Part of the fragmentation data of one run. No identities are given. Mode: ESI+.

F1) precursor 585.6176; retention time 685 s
105.144 3
131.114 5
134.138 3
155.143 3
159.001 3
160.172 3
203.166 3
276.222 3
286.242 4
311.124 3
330.260 3
335.235 3
354.684 3
432.509 3
451.520 3
548.464 3
553.820 3
555.470 3
571.578 3
582.610 5
583.594 47
585.613 100

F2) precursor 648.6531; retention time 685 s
143.127 8
176.164 8
219.192 8
257.309 10
313.345 15
314.353 12
333.284 9
334.290 18
335.300 54
336.302 10
368.319 9
521.889 8
527.543 11
533.503 10
557.528 8
575.428 10
579.551 8
587.563 9
589.559 9
645.628 100
646.633 74
648.646 96

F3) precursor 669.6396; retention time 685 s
159.000 27
223.181 16
225.200 20
227.005 18
311.366 16
331.260 20
363.010 30
458.364 19
462.400 19
499.466 17
502.442 18
541.483 17
569.519 40
570.524 20
601.589 27
602.600 15
603.608 31
604.609 26
648.625 19
666.630 47
667.555 16
667.617 100

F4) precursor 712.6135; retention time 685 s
51.030 41
159.005 36
237.200 31
292.228 34
295.022 32
299.280 34
333.311 34
347.263 40
373.288 55
375.305 54
396.353 35
562.528 34
643.620 100
644.617 94
645.614 65
646.645 69
647.645 79
648.646 38
649.651 40
651.749 33
709.694 50
710.688 67

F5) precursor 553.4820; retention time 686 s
93.045 6
103.091 6
118.121 6
153.203 6
163.195 5
301.317 6
384.047 5
441.435 8
442.441 9
464.455 5
496.521 5
497.527 100
498.529 49
520.851 5
550.696 11
550.763 5
550.903 14
551.628 9
551.705 7
551.734 5
551.773 11
551.907 8

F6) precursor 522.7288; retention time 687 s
139.103 29
149.132 52
184.981 53
207.201 33
217.036 32
223.254 31
227.061 31
234.237 42
256.262 30
257.266 33
294.311 31
301.364 32
460.687 34
475.551 38
484.659 33
507.668 35
508.656 31
519.653 49
520.601 33
520.650 79
520.713 56
520.839 100

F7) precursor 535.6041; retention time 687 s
82.083 11
123.099 13
139.082 14
150.172 12
181.167 12
221.236 15
237.254 15
249.264 13
256.201 12
336.974 11
408.303 12
408.983 11
456.003 11
493.677 11
520.719 12
521.442 12
532.673 22
532.795 14
533.563 12
533.646 83
533.687 100
534.094 15

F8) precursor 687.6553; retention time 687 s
165.203 10
195.199 11
238.264 11
264.708 10
277.308 11
279.298 10
303.356 11
349.372 14
361.415 14
491.577 14
521.605 17
619.518 10
619.763 34
620.761 12
639.810 13
650.170 11
658.746 15
684.877 22
685.777 100
685.845 30
685.880 43
687.648 12

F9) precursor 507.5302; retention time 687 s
102.137 40
138.137 49
147.194 40
152.155 39
181.167 41
193.246 40
263.288 43
298.324 39
389.478 49
433.970 40
435.036 50
436.000 46
439.361 54
441.526 56
443.526 40
467.661 46
481.850 42
492.872 41
504.663 72
505.590 100
505.668 95
505.759 41

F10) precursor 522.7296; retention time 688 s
125.959 49
150.849 55
159.916 42
177.210 42
219.250 48
233.157 44
234.280 52
235.254 52
243.291 49
280.178 45
300.239 41
311.281 41
321.024 42
389.040 85
463.542 42
511.399 43
518.143 47
519.663 45
520.654 62
520.668 72
520.839 100
521.102 54

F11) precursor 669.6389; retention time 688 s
407.478 56
431.126 42
541.659 58
579.683 36
582.710 45
585.680 40
599.731 54
601.741 59
603.760 57
604.774 36
605.764 34
611.722 38
623.738 100
624.743 44
627.730 41
627.787 48
651.769 72
652.786 53
664.590 34
666.770 53
666.813 78
667.822 93

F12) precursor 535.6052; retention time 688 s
133.150 11
198.972 12
205.110 11
209.216 14
220.216 11
251.763 13
262.311 14
264.333 12
333.930 13
337.380 11
349.432 11
433.145 15
438.715 13
452.004 16
454.011 14
491.570 12
496.260 11
525.734 13
533.132 13
533.580 36
533.679 100
533.730 30

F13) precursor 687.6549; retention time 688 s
193.229 10
205.232 8
219.242 9
280.308 8
294.345 8
343.356 14
349.366 12
375.972 9
406.480 8
492.572 11
590.747 9
617.783 9
618.794 15
619.766 11
621.538 9
641.762 11
684.834 20
684.881 15
684.965 9
685.624 18
685.778 100
685.880 14

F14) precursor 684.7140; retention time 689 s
146.190 31
192.967 31
219.254 30
262.308 30
327.352 31
352.397 31
361.414 45
371.415 30
430.303 30
431.481 30
501.587 30
535.539 30
559.680 31
589.747 62
590.738 41
595.529 33
617.786 100
618.797 53
619.811 30
650.766 31
681.823 30
682.809 65

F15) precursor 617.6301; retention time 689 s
137.143 6
141.047 7
150.090 6
181.126 6
191.152 7
313.348 7
355.371 9
361.324 14
377.321 7
380.345 9
489.472 8
491.452 9
519.499 7
531.501 8
532.558 7
559.539 6
601.601 6
602.609 7
614.603 11
614.685 8
615.610 83
617.627 100

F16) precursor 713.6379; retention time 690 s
211.109 8
281.203 7
301.287 12
313.355 6
333.289 7
339.270 6
375.336 8
407.376 15
409.357 11
478.480 6
479.489 9
507.486 7
519.528 7
627.615 8
629.620 7
643.610 8
645.630 100
646.630 52
647.641 19
667.618 44
668.623 9
669.628 15

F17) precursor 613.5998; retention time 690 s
196.172 11
242.162 10
255.182 10
317.278 10
318.336 12
334.311 9
361.323 22
376.371 10
385.333 15
387.354 11
387.399 9
397.390 10
430.665 12
569.519 46
570.528 11
571.531 14
580.672 10
610.650 11
611.571 13
611.616 31
612.066 18
613.591 100

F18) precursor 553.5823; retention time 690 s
131.112 6
151.182 6
175.146 6
185.178 8
190.130 6
218.162 7
274.169 6
391.401 6
406.424 6
466.391 7
478.989 6
487.478 6
488.498 7
490.502 6
497.400 26
498.404 12
499.404 12
550.559 7
550.769 7
551.556 31
551.768 10
553.578 100

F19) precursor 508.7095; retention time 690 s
139.030 12
149.172 10
227.141 10
228.111 10
229.242 12
230.127 9
269.257 10
279.251 8
289.855 8
306.295 8
319.879 9
333.397 20
377.384 9
441.398 14
442.439 8
443.457 11
443.495 8
469.473 13
505.440 8
506.507 10
506.541 22
508.705 100

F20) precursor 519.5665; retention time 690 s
123.141 4
125.108 4
188.112 4
221.165 4
221.977 4
236.227 3
263.267 4
273.935 4
290.284 4
291.280 4
315.211 5
330.938 4
335.269 4
367.961 4
475.662 4
492.169 4
493.796 4
516.441 4
516.533 6
517.502 5
517.555 8
519.566 100

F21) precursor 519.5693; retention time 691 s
111.148 45
181.071 37
252.730 42
257.141 44
269.185 39
289.252 37
291.294 43
298.307 40
307.288 40
317.274 42
378.273 42
389.371 37
403.448 37
441.392 37
445.412 50
446.513 38
477.155 41
516.490 54
516.615 42
516.968 58
517.511 92
517.542 100

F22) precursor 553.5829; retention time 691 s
182.205 49
209.178 52
277.279 48
279.162 58
301.302 55
316.314 48
333.292 45
335.356 45
368.740 73
477.477 45
485.535 54
494.702 60
497.399 81
497.450 58
532.076 45
550.609 53
550.763 80
550.853 52
551.509 76
551.564 87
551.622 100
551.756 77

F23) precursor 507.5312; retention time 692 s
139.111 11
201.870 17
252.935 12
263.226 26
291.321 12
311.335 12
338.370 13
353.208 11
371.252 12
377.386 11
392.405 12
393.411 13
394.425 13
441.399 20
446.526 13
465.500 13
492.539 11
504.498 12
504.528 20
505.371 11
505.536 34
507.526 100

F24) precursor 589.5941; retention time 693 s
69.901 13
95.134 15
109.120 15
122.161 13
129.138 13
131.146 13
137.160 15
150.168 14
167.148 15
169.125 17
223.224 13
232.288 14
286.314 13
303.093 14
361.408 20
361.421 13
362.409 15
464.566 14
586.741 20
586.882 14
587.697 100
587.744 61

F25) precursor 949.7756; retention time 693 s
477.489 39
491.479 56
506.501 56
518.471 81
519.483 57
534.513 55
535.481 43
536.496 59
563.525 100
565.532 37
578.560 66
579.566 49
585.684 38
604.543 62
622.570 37
622.627 37
623.603 39
624.590 38
625.557 41
651.584 39
917.923 49
918.930 39

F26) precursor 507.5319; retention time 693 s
115.125 39
137.157 28
167.156 36
171.107 35
195.227 39
206.214 35
209.207 72
222.264 31
232.096 39
263.284 88
277.304 30
291.852 46
347.415 28
441.505 65
463.567 39
464.532 39
469.565 49
487.595 39
504.743 26
505.060 31
505.570 52
505.654 100

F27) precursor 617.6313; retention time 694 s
132.128 18
141.082 32
179.187 16
193.207 18
207.199 20
217.183 16
241.860 18
264.274 16
287.304 15
361.405 51
362.410 21
379.424 35
380.428 24
381.443 18
407.468 19
422.505 15
475.564 18
571.755 16
599.741 21
614.721 22
615.746 100
615.798 39

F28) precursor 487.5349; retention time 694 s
123.138 79
195.191 74
196.980 65
207.236 67
244.300 81
279.321 86
338.274 100
390.292 89
431.874 72
453.998 74
485.588 60
485.839 91

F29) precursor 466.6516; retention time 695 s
109.150 62
140.111 100
155.178 94
159.114 81
212.203 77
212.264 81
285.261 73
350.412 73
381.719 96
387.097 90
408.746 75
419.507 73
463.520 83
466.656 73

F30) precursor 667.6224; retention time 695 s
301.351 60
337.333 100
338.336 24
349.396 23
375.425 97
376.432 36
389.412 69
390.414 22
462.546 61
463.547 22
501.597 19
542.644 19
543.621 98
544.626 24
545.637 28
583.677 32
623.718 40
651.764 61
652.769 19
653.778 24
664.799 41
665.798 51

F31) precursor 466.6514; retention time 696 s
96.135 76
99.099 82
105.121 90
110.150 80
171.787 76
194.063 82
195.898 100
233.217 71
240.015 84
253.271 82
262.990 73
275.322 90
302.148 84
308.160 92
351.222 100
364.135 86
373.229 86
440.285 78
463.164 75
464.519 69
464.562 98

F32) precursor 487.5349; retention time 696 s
227.050 46
229.249 44
230.247 38
235.283 47
279.320 37
306.733 57
442.497 39
452.676 45
485.576 100
487.534 47

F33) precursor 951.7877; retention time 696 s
460.438 17
507.490 16
508.439 17
518.483 17
535.489 23
536.502 17
550.475 26
563.496 27
578.545 21
580.525 20
591.531 18
592.536 20
596.527 18
605.568 19
621.555 17
622.570 27
623.537 31
624.555 20
625.568 16
636.543 16
655.580 15
949.982 100

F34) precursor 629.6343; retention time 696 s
191.195 14
200.209 15
218.223 14
219.200 19
243.290 14
275.260 12
290.924 13
317.321 21
317.355 20
352.327 12
375.428 14
377.406 15
431.125 13
434.522 14
477.702 12
500.966 13
501.557 47
502.594 13
541.644 19
585.707 18
615.734 14
627.759 100

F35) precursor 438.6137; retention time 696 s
109.077 100
141.156 75
174.212 73
175.116 59
183.169 71
301.349 93
344.978 79
371.325 52
372.222 70
386.953 86
395.204 66
396.400 64
397.313 91
408.027 62
414.073 91

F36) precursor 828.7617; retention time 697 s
171.178 29
227.055 39
240.293 26
254.299 33
264.245 32
273.269 25
339.327 76
340.330 54
431.428 34
457.706 27
459.444 100
460.436 42
541.682 30
546.456 26
551.059 36
573.590 27
603.684 29
684.061 30
738.850 27
826.902 44
826.960 35
828.768 29

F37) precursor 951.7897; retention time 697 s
460.452 19
484.419 18
518.474 24
534.503 22
535.490 43
545.465 19
550.478 25
563.490 58
564.501 27
568.501 44
579.555 20
592.508 22
595.539 32
608.559 21
623.548 68
627.747 20
645.779 31
691.592 19
932.970 19
933.981 22
949.898 34
949.981 100

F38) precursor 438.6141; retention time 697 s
62.032 67
109.145 82
175.130 100
237.260 76
263.210 74
293.364 89
411.731 76
436.454 98

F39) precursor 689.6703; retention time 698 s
238.095 15
265.230 12
272.207 12
277.275 12
286.301 13
288.228 12
290.270 14
293.303 14
361.407 19
375.418 14
377.409 12
570.819 13
595.512 20
620.607 12
620.766 17
621.778 15
646.813 18
686.618 13
686.761 35
686.826 12
687.611 16
687.800 100

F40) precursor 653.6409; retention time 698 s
198.992 10
241.288 9
262.311 10
274.313 10
282.273 9
317.360 9
341.357 9
342.259 12
342.373 10
358.750 9
373.411 23
397.423 14
524.624 10
559.540 13
587.559 9
589.739 13
608.565 9
633.679 10
634.838 11
650.754 13
651.647 12
651.765 100

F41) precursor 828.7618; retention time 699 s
217.183 38
227.057 100
261.263 34
305.309 34
328.266 38
339.328 95
339.355 35
442.539 35
459.436 50
460.410 35
521.660 35
531.610 35
628.773 35
629.768 62
632.372 34
641.715 57
671.667 50
726.719 38
826.005 71
826.096 50
826.371 35
826.936 51

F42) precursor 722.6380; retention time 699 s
121.127 28
148.148 28
177.141 27
236.219 27
290.345 30
316.244 24
363.424 26
408.445 33
435.460 26
444.435 100
445.438 50
446.439 63
588.698 32
589.790 26
653.785 46
654.809 28
685.753 56
686.775 33
703.889 43
719.794 31
719.839 54
720.890 30

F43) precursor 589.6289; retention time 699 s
49.901 19
120.145 19
143.169 19
144.153 22
161.208 37
201.253 22
231.281 19
235.238 32
241.306 46
259.325 84
279.324 20
291.286 21
333.367 24
333.398 38
335.407 36
361.404 19
364.417 21
387.035 19
410.952 24
547.732 21
586.753 30
587.733 100

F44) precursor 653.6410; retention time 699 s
109.149 23
146.187 22
165.203 21
189.213 24
301.356 23
323.358 23
341.372 26
342.385 21
373.408 23
397.418 24
450.904 25
485.585 24
486.199 24
498.199 21
590.801 25
605.740 21
639.783 24
650.791 34
650.838 27
651.628 26
651.678 21
651.765 100

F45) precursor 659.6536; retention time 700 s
240.815 11
347.385 31
349.365 38
403.431 11
404.444 16
405.445 12
507.611 20
525.641 11
558.530 12
563.657 11
577.052 11
589.718 15
599.757 13
603.748 11
615.692 22
615.763 13
623.083 15
655.837 14
656.806 32
657.578 19
657.722 15
657.781 100

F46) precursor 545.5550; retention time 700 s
91.094 39
150.161 47
159.036 44
207.196 41
229.267 37
261.324 48
271.298 49
276.295 47
290.344 65
295.359 77
305.283 70
307.368 38
314.335 52
315.341 46
323.303 62
363.088 47
481.653 37
542.673 77
543.653 56
543.684 100
543.746 40
543.819 37

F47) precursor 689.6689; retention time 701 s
139.181 27
199.149 26
309.297 26
359.399 28
375.425 30
377.406 36
379.425 35
381.447 27
407.467 31
431.437 38
433.457 32
487.697 26
547.656 74
621.763 46
622.762 29
644.762 35
669.572 30
671.796 47
685.844 27
686.773 59
686.830 80
687.811 100

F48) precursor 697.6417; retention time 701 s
227.056 4
261.269 3
299.340 6
317.354 4
357.349 3
486.546 3
515.480 4
533.507 4
543.630 3
554.625 5
615.685 4
629.773 100
630.773 24
631.775 9
632.780 4
649.752 6
654.082 4
677.799 3
694.812 4
694.854 4
695.816 5
695.865 5

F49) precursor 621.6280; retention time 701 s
109.149 12
139.099 12
207.194 12
211.155 19
281.266 15
333.396 22
352.373 11
366.409 12
379.424 17
407.468 40
408.471 16
449.537 17
535.647 12
547.653 16
548.655 15
551.760 16
569.710 13
589.755 25
590.767 27
603.742 27
618.768 83
619.768 100

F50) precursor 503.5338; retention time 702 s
151.143 66
171.198 60
191.211 64
203.232 67
223.194 56
225.179 59
247.249 64
247.287 63
263.203 57
273.306 69
301.342 71
323.020 66
427.450 54
467.885 61
486.593 56
488.563 79
492.518 50
495.213 49
500.663 54
500.759 57
501.483 50
501.585 100

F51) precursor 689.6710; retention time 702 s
198.153 23
208.220 22
264.283 23
265.232 23
319.302 24
324.352 23
333.356 26
377.404 49
449.548 23
552.765 22
618.777 25
621.759 100
622.765 56
629.752 23
643.758 24
644.797 32
658.753 23
659.586 24
686.766 54
686.827 48
687.756 26
687.807 45

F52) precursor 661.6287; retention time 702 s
165.180 5
223.236 5
249.307 4
317.363 5
319.357 5
333.367 4
347.384 18
348.389 7
349.358 7
405.410 5
434.501 4
514.496 7
572.069 4
575.534 4
586.086 4
593.736 4
632.792 6
658.740 4
658.783 10
659.632 13
659.796 100
660.129 11

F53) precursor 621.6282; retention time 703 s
139.100 14
161.210 14
198.143 15
207.196 49
208.198 23
211.159 30
295.292 16
306.354 15
309.348 25
394.453 40
407.469 32
408.476 15
450.539 14
477.585 24
492.576 14
547.653 31
589.760 46
590.778 19
603.743 34
617.767 16
618.774 100
619.759 63

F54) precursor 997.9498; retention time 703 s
184.984 25
185.988 28
227.061 45
335.377 44
361.319 28
389.036 28
395.380 27
439.463 26
488.472 25
502.529 25
503.605 25
505.402 25
506.676 47
551.752 34
608.517 28
609.579 27
629.783 58
630.784 41
685.786 100
757.655 31
994.109 28
995.120 34

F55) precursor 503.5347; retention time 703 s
93.112 15
150.171 14
162.130 17
184.971 16
209.248 19
229.068 16
235.235 15
274.323 14
279.328 16
373.942 14
460.078 15
461.561 16
463.211 15
469.934 19
500.558 15
500.760 19
501.578 100
501.659 33
501.759 21

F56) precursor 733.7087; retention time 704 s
159.037 100
197.174 58
208.201 34
227.061 31
238.225 34
363.104 46
375.368 38
375.397 34
379.363 34
401.428 48
427.773 38
431.119 34
442.477 37
519.635 32
601.720 48
613.711 40
699.314 50
699.819 34
729.871 33
730.783 81
730.873 41
731.862 75

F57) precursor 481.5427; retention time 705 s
170.960 24
174.108 33
180.197 27
183.186 25
205.219 29
217.223 33
227.058 28
229.253 31
332.331 33
333.333 28
408.484 24
441.506 100
442.507 46
477.023 35
479.584 24

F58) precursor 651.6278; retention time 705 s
146.185 23
171.189 23
211.158 23
267.278 22
315.351 24
339.356 28
345.384 22
373.410 37
380.098 22
399.402 23
519.617 25
587.736 39
589.765 69
590.759 46
595.529 25
595.586 34
605.771 47
648.788 68
648.871 44
649.622 32
649.712 28
649.789 100

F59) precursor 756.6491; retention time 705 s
123.106 28
190.193 25
192.161 26
221.261 22
223.241 22
227.058 35
233.228 24
251.192 24
291.334 31
323.169 22
367.371 25
391.453 25
418.389 29
491.574 30
557.704 25
621.766 100
622.760 32
631.806 23
633.854 24
700.892 28
753.911 39
754.903 43

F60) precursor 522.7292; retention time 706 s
137.980 8
167.149 9
201.910 8
207.191 9
249.041 9
251.018 10
305.292 9
338.931 8
349.826 8
363.162 10
417.496 9
436.493 12
464.741 11
483.577 9
488.582 10
499.940 10
519.577 9
519.657 17
519.667 18
519.690 17
520.679 100
520.826 20

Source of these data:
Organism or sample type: Cyanobacteria
Acquired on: maXis
Preparation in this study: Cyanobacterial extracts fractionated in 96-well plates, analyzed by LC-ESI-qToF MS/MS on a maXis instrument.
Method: LC-ESI-qToF MS/MS, maXis
Data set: Cyanobacteria
